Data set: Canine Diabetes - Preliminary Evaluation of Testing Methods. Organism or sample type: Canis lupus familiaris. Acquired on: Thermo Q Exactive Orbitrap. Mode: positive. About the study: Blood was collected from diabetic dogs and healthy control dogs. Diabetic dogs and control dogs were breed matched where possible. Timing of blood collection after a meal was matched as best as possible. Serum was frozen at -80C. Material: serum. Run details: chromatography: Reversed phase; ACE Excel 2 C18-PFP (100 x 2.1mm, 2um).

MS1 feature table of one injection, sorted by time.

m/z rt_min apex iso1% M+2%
95.0438 7.80 1.9e5 - -
90.5066 7.81 1.6e5 - -
132.1017 7.81 2.8e5 - -
175.1074 7.82 3.2e5 8 -
221.1693 7.83 2.3e5 32 -
89.5067 7.83 1.2e6 - -
244.1538 7.84 3.6e5 12 -
83.5169 7.84 1.9e5 - -
127.0753 7.84 2.0e5 - -
95.0437 7.84 1.8e5 - -
432.2795 7.85 5.9e5 19 5
216.1014 7.85 2.5e5 24 -
102.0059 7.85 2.2e5 - -
141.0438 7.85 1.8e5 - -
82.0221 7.85 5.5e5 - -
259.1046 7.85 1.8e5 15 -
267.1195 7.86 2.5e5 18 -
185.1281 7.87 5.0e5 10 -
169.0856 7.87 2.4e5 11 -
209.0780 7.87 2.5e5 11 -
204.0651 7.87 3.4e5 12 -
114.0913 7.87 2.7e5 - -
160.0966 7.87 2.2e5 - -
83.5169 7.87 1.8e5 - -
180.0698 7.88 1.1e6 14 -
168.5619 7.88 1.9e5 - -
79.0178 7.90 5.2e5 - -
89.5067 7.90 1.2e6 - -
82.0221 7.91 5.4e5 - -
208.0599 7.92 5.0e5 10 -
164.5336 7.92 2.2e5 15 -
77.9985 7.92 1.7e5 - -
168.1129 7.92 1.7e5 - -
245.1853 7.93 1.0e6 12 -
216.1378 7.93 8.8e5 17 -
99.0138 7.94 2.6e5 - -
83.5168 7.94 2.3e5 - -
154.9899 7.94 5.0e5 - -
265.1176 7.95 5.9e5 18 -
82.0221 7.96 5.3e5 - -
